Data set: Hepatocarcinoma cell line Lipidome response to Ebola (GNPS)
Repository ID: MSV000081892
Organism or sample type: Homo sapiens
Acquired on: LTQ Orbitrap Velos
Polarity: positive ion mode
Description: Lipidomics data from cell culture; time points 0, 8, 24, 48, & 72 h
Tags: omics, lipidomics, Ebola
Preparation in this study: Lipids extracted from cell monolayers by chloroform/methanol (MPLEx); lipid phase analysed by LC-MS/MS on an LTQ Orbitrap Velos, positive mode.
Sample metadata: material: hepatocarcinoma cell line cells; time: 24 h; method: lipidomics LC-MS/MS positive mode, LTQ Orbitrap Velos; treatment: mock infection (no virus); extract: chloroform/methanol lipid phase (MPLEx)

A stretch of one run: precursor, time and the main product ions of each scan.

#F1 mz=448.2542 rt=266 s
97.0730; 4 / 109.1104; 6 / 113.0710; 6 / 115.0359; 8 / 123.0823; 5
157.0748; 5 / 169.0586; 9 / 187.1545; 5 / 204.0757; 4 / 318.2102; 14
381.2701; 4 / 391.0607; 30 / 392.1326; 100 / 413.1793; 14 / 430.4406; 16
431.2803; 33

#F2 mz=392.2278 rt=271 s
99.0993; 28 / 109.0771; 8 / 111.1436; 12 / 113.1386; 28 / 115.1384; 17
123.1049; 7 / 125.1383; 7 / 127.0496; 9 / 149.1386; 7 / 151.1784; 5
155.1653; 9 / 157.1491; 22 / 167.1536; 5 / 169.2059; 9 / 171.2067; 5
204.1526; 6 / 227.0944; 5 / 243.0361; 5 / 245.2087; 5 / 262.2574; 11
315.2556; 7 / 317.2897; 5 / 325.3503; 5 / 329.2179; 19 / 330.3409; 5
332.2165; 14 / 334.2505; 9 / 336.2503; 8 / 341.2719; 9 / 346.3645; 7
356.0881; 15 / 357.2144; 38 / 364.3738; 6 / 373.4104; 22 / 374.3230; 100
375.3235; 83

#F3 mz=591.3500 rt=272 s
181.2131; 6 / 271.1939; 7 / 273.0894; 7 / 285.1529; 6 / 289.2648; 8
291.2188; 6 / 331.2310; 6 / 347.2416; 7 / 363.2862; 7 / 375.1959; 6
387.3186; 8 / 389.2230; 8 / 401.3249; 6 / 403.3134; 13 / 405.3932; 8
419.3209; 6 / 459.3720; 6 / 461.2783; 39 / 471.3059; 12 / 477.4079; 7
487.4050; 6 / 491.4221; 8 / 493.2228; 12 / 503.3866; 16 / 515.3760; 11
517.4662; 9 / 529.5559; 7 / 531.3849; 32 / 533.4172; 28 / 545.3785; 15
547.5237; 10 / 555.7388; 13 / 556.3821; 12 / 572.4594; 9 / 573.4197; 100
574.3815; 44

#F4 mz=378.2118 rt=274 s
93.0662; 8 / 97.0424; 99 / 99.0100; 96 / 101.1020; 46 / 109.0586; 19
111.1235; 49 / 113.1216; 52 / 115.0497; 92 / 123.1273; 51 / 125.0810; 20
137.1660; 20 / 141.1320; 47 / 142.1400; 27 / 149.1066; 10 / 151.1384; 13
154.9578; 23 / 157.0830; 59 / 171.0361; 11 / 180.9529; 8 / 191.1489; 17
195.1670; 10 / 220.1099; 10 / 227.1792; 12 / 229.1423; 10 / 231.1231; 23
248.2023; 94 / 287.0681; 14 / 292.2727; 11 / 301.1910; 13 / 315.1419; 10
318.3078; 18 / 332.3682; 15 / 343.3458; 37 / 359.2694; 12 / 360.3157; 93
361.1767; 100

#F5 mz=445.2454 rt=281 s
123.1209; 10 / 155.1654; 7 / 157.1740; 7 / 167.1420; 9 / 221.1284; 7
227.1287; 11 / 253.2991; 7 / 255.1183; 11 / 270.8245; 8 / 291.2657; 9
299.2245; 6 / 313.2916; 16 / 315.2165; 7 / 325.2209; 13 / 327.1472; 10
331.2010; 8 / 332.2719; 7 / 341.3055; 11 / 347.0417; 19 / 357.1295; 21
368.3462; 8 / 369.2162; 7 / 371.3497; 15 / 381.2704; 13 / 385.2067; 29
387.2304; 12 / 389.2754; 19 / 399.3941; 23 / 401.3073; 7 / 403.3152; 9
409.0752; 25 / 410.2190; 22 / 427.3246; 100 / 428.2868; 89 / 429.1174; 42
436.8016; 43

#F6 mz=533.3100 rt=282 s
251.2013; 7 / 259.2171; 7 / 289.1115; 7 / 327.1467; 7 / 343.2387; 10
345.1820; 9 / 359.3363; 9 / 360.2942; 8 / 361.2485; 9 / 385.3416; 7
401.2299; 7 / 403.2116; 34 / 413.1845; 10 / 417.3004; 7 / 419.2783; 10
433.2959; 8 / 435.1217; 8 / 445.1710; 15 / 456.5130; 11 / 457.3208; 8
459.2835; 9 / 471.4452; 21 / 473.3550; 41 / 475.3352; 13 / 477.2836; 16
487.2764; 17 / 488.2751; 10 / 489.3389; 12 / 497.3663; 11 / 498.3082; 29
514.5693; 15 / 515.3618; 100 / 516.4198; 55 / 522.0071; 11 / 524.7687; 63
533.3112; 29

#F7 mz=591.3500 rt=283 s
289.2242; 9 / 319.1696; 7 / 347.2555; 11 / 359.3794; 7 / 375.2153; 7
377.1074; 11 / 385.2050; 7 / 387.2471; 9 / 403.2192; 10 / 405.0954; 12
417.2519; 7 / 419.3047; 8 / 459.3177; 13 / 461.3374; 48 / 471.2484; 12
473.3650; 8 / 477.2557; 8 / 489.3287; 7 / 491.2684; 7 / 493.1488; 9
503.4031; 17 / 515.3315; 7 / 517.3002; 10 / 531.2425; 32 / 533.4070; 19
545.3621; 13 / 547.2719; 11 / 555.3902; 13 / 556.2618; 21 / 561.1595; 7
572.6072; 23 / 573.3947; 100 / 574.3572; 59 / 580.4365; 7 / 582.1658; 12
591.3526; 28

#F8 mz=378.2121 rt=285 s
96.1095; 8 / 97.0698; 68 / 99.0506; 81 / 101.0681; 46 / 113.0986; 49
115.0567; 56 / 124.1338; 8 / 127.1269; 6 / 131.1584; 14 / 137.0551; 8
141.1482; 41 / 142.1757; 16 / 149.0653; 6 / 153.1935; 6 / 158.9737; 5
191.1569; 5 / 213.2732; 5 / 231.2417; 18 / 248.2223; 45 / 257.1881; 9
278.3389; 10 / 279.3193; 4 / 290.2119; 5 / 295.1830; 5 / 301.0869; 10
302.2160; 4 / 304.2688; 9 / 311.3236; 12 / 318.3532; 9 / 319.2932; 9
320.3527; 5 / 331.2838; 6 / 342.9596; 33 / 359.3682; 10 / 360.3153; 100
361.2228; 82

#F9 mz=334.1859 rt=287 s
95.0971; 9 / 97.0999; 31 / 101.0743; 28 / 109.0018; 25 / 111.0488; 14
113.0507; 20 / 115.0723; 25 / 118.1608; 7 / 123.0322; 19 / 125.1619; 7
131.0886; 11 / 139.1013; 8 / 140.9962; 6 / 149.1071; 22 / 155.1014; 13
157.1279; 19 / 167.0977; 16 / 169.1477; 26 / 171.1912; 25 / 180.1328; 7
191.1649; 5 / 204.2024; 21 / 241.2281; 6 / 259.1023; 5 / 271.1034; 4
274.1454; 6 / 276.3140; 9 / 288.2548; 8 / 289.0911; 5 / 299.2396; 11
306.1865; 9 / 315.3161; 6 / 317.1330; 100 / 319.1427; 7 / 325.8378; 4

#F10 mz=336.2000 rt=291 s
97.1250; 7 / 99.1144; 7 / 101.1411; 5 / 113.1182; 4 / 115.1035; 10
123.1370; 8 / 131.0857; 5 / 141.1240; 4 / 164.1989; 5 / 179.1709; 4
204.2196; 5 / 222.1701; 9 / 273.2866; 4 / 274.2984; 5 / 276.1693; 7
278.3305; 9 / 285.1307; 7 / 301.2864; 4 / 318.2806; 100 / 319.2598; 26

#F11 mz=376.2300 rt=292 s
99.0663; 30 / 101.1300; 4 / 109.1067; 5 / 111.1367; 10 / 113.1161; 11
115.1389; 7 / 121.1189; 5 / 123.1651; 10 / 125.0699; 5 / 137.1177; 4
141.0071; 6 / 157.0549; 48 / 168.9953; 10 / 229.2097; 4 / 246.1364; 4
271.1806; 4 / 299.1891; 5 / 313.2425; 5 / 316.2550; 4 / 319.2759; 7
320.1795; 11 / 341.2273; 36 / 348.3355; 5 / 357.3536; 7 / 358.3234; 33
359.1876; 100

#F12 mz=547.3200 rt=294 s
183.1511; 6 / 211.0538; 7 / 229.1757; 6 / 243.2451; 7 / 265.2435; 6
277.0890; 6 / 303.2844; 6 / 311.2901; 6 / 327.1932; 6 / 341.2097; 7
343.2154; 7 / 357.2949; 7 / 359.2719; 9 / 361.3052; 7 / 363.2419; 6
393.2494; 5 / 415.3633; 8 / 416.2843; 8 / 417.2494; 33 / 427.3051; 7
447.3167; 9 / 449.1589; 6 / 459.3413; 18 / 471.2355; 7 / 485.4435; 9
487.2707; 26 / 489.2716; 17 / 501.3279; 9 / 503.2638; 25 / 511.1799; 20
512.2190; 19 / 515.3708; 11 / 528.5939; 19 / 529.3694; 100 / 530.4166; 73
538.0679; 12

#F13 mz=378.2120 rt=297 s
85.0508; 16 / 97.0947; 64 / 99.1387; 90 / 101.0516; 62 / 109.0964; 21
111.0646; 41 / 113.1373; 61 / 115.0821; 100 / 121.1451; 10 / 123.1454; 46
131.0813; 10 / 141.1181; 43 / 155.1339; 15 / 157.0737; 44 / 159.0733; 20
163.0900; 8 / 171.1415; 8 / 181.1133; 9 / 195.2459; 11 / 203.1794; 11
230.2154; 8 / 231.1752; 29 / 232.2658; 11 / 246.2073; 9 / 248.1764; 70
252.0904; 8 / 273.2542; 8 / 290.2761; 13 / 311.1997; 9 / 318.1541; 17
327.2923; 11 / 337.2408; 10 / 343.2532; 20 / 359.4033; 15 / 360.3158; 99
361.2342; 90

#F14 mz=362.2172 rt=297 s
99.0637; 29 / 113.0078; 22 / 115.0638; 8 / 123.0507; 14 / 141.1041; 5
157.1129; 12 / 169.1573; 4 / 181.2276; 10 / 191.1850; 4 / 232.0614; 10
271.2456; 6 / 295.2443; 6 / 317.1126; 5 / 327.2238; 9 / 343.3523; 5
344.4053; 35 / 345.2119; 100

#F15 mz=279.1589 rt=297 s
95.0853; 7 / 107.0855; 6 / 109.0646; 6 / 109.1012; 17 / 111.0433; 6
111.0801; 7 / 121.1012; 10 / 123.0807; 13 / 123.1167; 11 / 125.0961; 6
135.1168; 7 / 137.0963; 35 / 139.1119; 15 / 149.0236; 100 / 149.1332; 8
151.0754; 6 / 151.1122; 14 / 161.1328; 6 / 163.1122; 7 / 173.1326; 6
177.1276; 8 / 191.1055; 6 / 191.1432; 12 / 193.1595; 11 / 203.1785; 8
219.1750; 9 / 221.1169; 9 / 221.1883; 6 / 233.1160; 9 / 233.1531; 9
243.1416; 7 / 243.2105; 7 / 261.1488; 12 / 261.1855; 12 / 261.2223; 23
279.1576; 98

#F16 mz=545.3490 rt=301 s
179.1346; 7 / 181.1206; 8 / 197.1690; 7 / 223.1992; 9 / 237.2633; 7
253.2669; 12 / 255.2441; 7 / 257.2693; 8 / 283.1615; 9 / 295.1559; 9
297.1049; 7 / 299.1266; 9 / 319.3003; 7 / 339.3111; 7 / 341.3547; 7
355.2164; 8 / 359.2804; 9 / 372.4292; 10 / 387.2003; 8 / 413.2800; 9
415.2397; 31 / 425.2426; 8 / 441.2933; 9 / 447.3001; 17 / 457.3209; 16
469.3998; 10 / 471.3500; 9 / 485.3379; 26 / 487.3199; 32 / 499.5221; 9
501.1647; 15 / 509.2848; 16 / 510.3749; 25 / 527.2480; 100 / 528.3147; 60
536.7057; 9

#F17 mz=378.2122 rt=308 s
85.0919; 20 / 95.1119; 38 / 97.0778; 71 / 99.1125; 89 / 101.0950; 50
109.1439; 18 / 111.1421; 42 / 112.9998; 74 / 115.1476; 65 / 123.0638; 44
125.0529; 14 / 127.0842; 8 / 137.0633; 12 / 139.1183; 10 / 141.0639; 47
153.0964; 9 / 155.1349; 11 / 157.1053; 54 / 231.1423; 11 / 248.2092; 57
262.1953; 14 / 273.1670; 10 / 287.2153; 13 / 295.3117; 14 / 304.0731; 17
318.2216; 22 / 319.2697; 10 / 322.1025; 10 / 327.2398; 16 / 332.2868; 12
343.2660; 22 / 348.2271; 9 / 350.1762; 11 / 359.1978; 38 / 360.4151; 100
361.2757; 91

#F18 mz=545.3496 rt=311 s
163.0906; 8 / 169.0590; 14 / 193.1171; 21 / 195.1265; 11 / 197.2130; 21
223.0532; 10 / 255.2740; 15 / 283.2384; 17 / 285.1707; 21 / 287.2855; 11
299.3130; 9 / 327.2139; 15 / 357.1902; 12 / 377.4663; 8 / 397.4190; 12
399.4733; 8 / 415.2733; 35 / 421.3121; 10 / 425.2061; 16 / 447.1250; 14
451.4064; 8 / 453.4444; 8 / 457.3913; 33 / 469.4349; 30 / 476.3356; 8
482.9655; 18 / 485.3583; 34 / 486.2083; 22 / 487.3638; 29 / 491.4532; 13
501.3820; 11 / 509.3672; 9 / 510.4067; 40 / 526.4423; 29 / 527.4194; 100
528.3306; 95

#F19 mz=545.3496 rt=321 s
122.0376; 13 / 194.1779; 14 / 211.1757; 12 / 223.1428; 19 / 255.2567; 10
267.1942; 17 / 277.0182; 16 / 305.1412; 11 / 308.3583; 12 / 311.1600; 22
328.3633; 10 / 338.9395; 18 / 353.0119; 14 / 356.3637; 12 / 385.2709; 17
393.1951; 10 / 401.2971; 10 / 415.4774; 31 / 429.3086; 17 / 447.3725; 15
457.3445; 29 / 461.2386; 10 / 473.4815; 13 / 477.7003; 16 / 485.3077; 14
487.3468; 20 / 499.4397; 13 / 500.3802; 13 / 508.4003; 19 / 509.4998; 15
510.7077; 18 / 513.4752; 15 / 517.5640; 11 / 527.4600; 100 / 528.3498; 64
537.1437; 16

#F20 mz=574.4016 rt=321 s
123.1008; 5 / 137.0338; 6 / 151.1756; 5 / 153.0893; 5 / 157.0194; 4
171.2016; 5 / 197.1102; 5 / 211.2150; 5 / 227.1491; 4 / 297.2606; 4
349.3258; 5 / 354.4160; 5 / 369.1288; 5 / 384.3585; 6 / 401.2987; 8
417.3002; 5 / 441.3131; 5 / 443.3339; 6 / 444.4040; 14 / 485.6507; 4
486.3561; 6 / 487.4277; 7 / 496.8213; 7 / 497.6747; 9 / 499.4735; 13
511.4218; 6 / 513.9557; 5 / 515.1450; 6 / 516.3666; 5 / 521.5125; 4
538.7274; 6 / 539.4125; 46 / 555.5336; 14 / 556.5103; 66 / 557.5148; 100

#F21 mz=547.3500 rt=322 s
281.1298; 16 / 300.0883; 16 / 325.7119; 18 / 327.2897; 17 / 547.3558; 100

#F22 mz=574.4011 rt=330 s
255.2415; 4 / 295.2779; 4 / 401.2694; 6 / 444.3370; 6 / 479.3015; 5
497.3122; 9 / 539.2253; 25 / 555.4579; 9 / 556.4406; 100 / 557.4093; 86

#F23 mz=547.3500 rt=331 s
217.1839; 5 / 285.1449; 5 / 303.2487; 4 / 305.0952; 5 / 341.3170; 9
343.2093; 6 / 345.3706; 6 / 347.1486; 5 / 359.2012; 7 / 362.3397; 10
373.4341; 5 / 374.1967; 6 / 385.3108; 9 / 391.2818; 7 / 399.1960; 7
415.3158; 6 / 416.4489; 7 / 417.3033; 32 / 420.2662; 5 / 427.1523; 5
433.2491; 5 / 447.2578; 9 / 449.1912; 6 / 459.3628; 32 / 473.3855; 8
485.4362; 21 / 487.3786; 23 / 488.2514; 13 / 489.2926; 11 / 501.4143; 5
503.3574; 9 / 511.4012; 6 / 512.2964; 10 / 528.4000; 15 / 529.4448; 100
530.3252; 64

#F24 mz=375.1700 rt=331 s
263.0473; 26 / 319.1099; 98 / 375.1728; 100

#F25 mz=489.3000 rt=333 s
263.0374; 8 / 320.1155; 6 / 321.1181; 8 / 337.0989; 4 / 362.9275; 4
375.1704; 11 / 376.1762; 53 / 377.1789; 100 / 432.2417; 10 / 433.2410; 37

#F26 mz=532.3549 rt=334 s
431.2696; 23 / 487.2656; 100

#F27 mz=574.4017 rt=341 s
123.0884; 7 / 141.1265; 5 / 169.1801; 5 / 183.1148; 5 / 195.1987; 6
208.9886; 4 / 213.2676; 5 / 271.2150; 4 / 279.2628; 6 / 295.3277; 7
299.1602; 4 / 359.3935; 6 / 365.3437; 4 / 367.3341; 4 / 369.3196; 5
383.2378; 8 / 401.2624; 9 / 439.2748; 7 / 442.3751; 4 / 443.5195; 8
444.2879; 9 / 485.4140; 5 / 486.2832; 8 / 487.4380; 11 / 489.3043; 5
511.4794; 8 / 514.5357; 5 / 515.3292; 5 / 521.4621; 9 / 523.4361; 6
528.6985; 6 / 539.3292; 51 / 555.6943; 15 / 556.6740; 100 / 557.4185; 70
565.4239; 11

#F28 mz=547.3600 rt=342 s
123.1105; 8 / 181.1633; 9 / 197.0813; 8 / 249.1872; 7 / 291.3502; 8
312.0232; 6 / 327.3763; 8 / 328.1569; 6 / 331.3101; 8 / 337.3406; 7
341.0885; 6 / 347.3365; 10 / 361.2836; 7 / 389.3766; 7 / 401.1575; 9
407.3727; 7 / 417.3100; 29 / 419.1690; 9 / 427.3523; 11 / 449.2666; 8
459.3322; 13 / 473.3216; 10 / 474.7810; 9 / 485.3035; 12 / 486.8858; 12
487.4955; 32 / 488.1920; 10 / 489.3380; 31 / 501.4660; 15 / 503.4241; 15
511.4712; 22 / 512.2544; 13 / 528.7882; 40 / 529.4342; 100 / 530.4096; 61
538.4846; 17

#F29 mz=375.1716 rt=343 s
263.0473; 46 / 319.1099; 100 / 375.1728; 60

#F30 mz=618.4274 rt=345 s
132.0938; 100 / 153.1415; 9 / 169.1268; 9 / 171.1198; 7 / 181.1526; 6
183.1792; 6 / 242.9900; 7 / 265.1699; 10 / 269.2186; 7 / 283.2328; 8
371.3303; 7 / 374.2338; 6 / 397.3495; 6 / 414.9077; 8 / 427.2892; 8
445.2697; 20 / 487.3600; 6 / 488.3382; 25 / 523.2842; 10 / 529.5687; 6
537.4547; 6 / 541.3601; 13 / 543.3367; 9 / 555.4144; 8 / 557.8206; 7
558.5272; 14 / 559.2983; 8 / 560.4151; 15 / 565.3953; 15 / 567.4415; 8
574.6572; 13 / 583.3820; 69 / 599.5352; 23 / 600.4728; 72 / 601.3872; 90
609.4558; 6

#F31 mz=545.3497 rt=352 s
183.1858; 11 / 197.0955; 15 / 198.1459; 6 / 221.1398; 23 / 236.2970; 6
258.2080; 17 / 275.1078; 14 / 285.1717; 11 / 305.1665; 13 / 309.2393; 20
313.2142; 13 / 318.2021; 8 / 321.0798; 5 / 353.3295; 7 / 358.1899; 20
360.2402; 9 / 361.1906; 5 / 367.3364; 8 / 371.2581; 10 / 396.1661; 18
402.6826; 10 / 443.9700; 9 / 445.1809; 22 / 451.1848; 26 / 453.1873; 9
455.9349; 16 / 469.3416; 13 / 471.3059; 54 / 486.3164; 11 / 487.3549; 9
489.5946; 9 / 500.4096; 11 / 510.4249; 20 / 526.1390; 10 / 527.5080; 38
528.3853; 100

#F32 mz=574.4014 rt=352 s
125.0616; 5 / 163.1246; 9 / 169.1165; 7 / 181.1671; 6 / 255.0272; 7
269.2368; 5 / 281.1027; 8 / 285.1279; 10 / 295.1733; 6 / 311.2962; 8
312.8886; 6 / 327.1835; 6 / 343.1928; 8 / 371.2612; 6 / 401.2825; 13
439.4148; 5 / 444.1806; 8 / 476.2948; 7 / 480.4108; 5 / 483.3876; 7
486.3618; 6 / 487.4125; 14 / 488.3104; 7 / 496.3443; 7 / 497.3199; 10
514.4352; 10 / 515.4027; 5 / 516.1641; 7 / 523.1597; 7 / 528.3704; 6
529.3979; 6 / 538.5066; 5 / 539.3396; 59 / 555.5408; 20 / 556.4311; 54
557.3117; 100

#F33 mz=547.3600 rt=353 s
123.1110; 5 / 271.2054; 5 / 275.1851; 5 / 343.2557; 6 / 373.2990; 4
375.2074; 5 / 377.4232; 4 / 403.3859; 5 / 405.4079; 4 / 416.3220; 8
417.3972; 24 / 419.3618; 4 / 449.2498; 12 / 459.4097; 18 / 473.5194; 5
474.7121; 4 / 483.4609; 4 / 485.4202; 6 / 487.4305; 30 / 488.3379; 9
489.4153; 10 / 496.5631; 6 / 501.4096; 6 / 503.4826; 8 / 511.4894; 11
512.3209; 20 / 528.7595; 19 / 529.4266; 100 / 530.4866; 70 / 538.3267; 49
539.1230; 7

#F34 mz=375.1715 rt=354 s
263.0472; 49 / 319.1097; 100 / 375.1727; 62

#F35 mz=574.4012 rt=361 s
137.0465; 5 / 141.1046; 4 / 181.0741; 5 / 191.2051; 5 / 239.1731; 5
251.2046; 6 / 253.2701; 5 / 285.2558; 5 / 287.2659; 4 / 295.2732; 6
307.1007; 4 / 309.3024; 6 / 311.3451; 9 / 325.2758; 6 / 330.1599; 4
383.3242; 9 / 399.3043; 4 / 401.3823; 12 / 413.3241; 7 / 441.3368; 6
444.1925; 5 / 447.3729; 5 / 479.3919; 7 / 485.4789; 5 / 487.4412; 11
488.4098; 12 / 497.4254; 13 / 514.4803; 8 / 516.4615; 7 / 523.3058; 4
529.6010; 5 / 538.0847; 7 / 539.2924; 42 / 555.4553; 9 / 556.4490; 31
557.3699; 100

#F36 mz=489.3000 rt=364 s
97.1140; 5 / 122.9684; 5 / 181.9583; 6 / 241.0574; 6 / 278.2064; 6
319.1135; 7 / 321.1148; 8 / 330.2986; 6 / 333.0289; 6 / 350.2678; 5
375.1720; 10 / 376.1766; 66 / 377.1788; 100 / 399.2472; 6 / 432.2389; 9
433.2419; 37 / 471.3156; 6 / 484.9470; 5

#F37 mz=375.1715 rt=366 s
263.0472; 72 / 319.1099; 100 / 375.1729; 40

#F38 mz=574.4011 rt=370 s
151.0695; 9 / 153.1942; 8 / 191.2302; 11 / 195.1156; 9 / 231.1458; 7
253.2671; 14 / 255.1507; 10 / 261.2674; 11 / 277.1505; 12 / 285.3372; 15
301.3354; 11 / 314.1737; 9 / 319.3616; 8 / 367.2484; 8 / 373.4216; 10
397.4442; 16 / 411.2769; 19 / 427.2648; 23 / 428.4035; 8 / 432.3117; 10
444.3863; 11 / 446.2538; 16 / 466.3593; 15 / 481.3990; 10 / 487.4814; 38
488.3569; 27 / 497.5289; 24 / 499.4325; 12 / 511.3727; 14 / 516.4222; 9
523.4350; 21 / 528.4085; 13 / 539.4996; 55 / 555.5381; 37 / 556.4414; 27
557.3968; 100

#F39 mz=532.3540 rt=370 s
375.1724; 100 / 431.2350; 83 / 487.2978; 27 / 532.3566; 5

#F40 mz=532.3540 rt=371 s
431.2705; 25 / 487.3485; 100 / 532.3513; 5
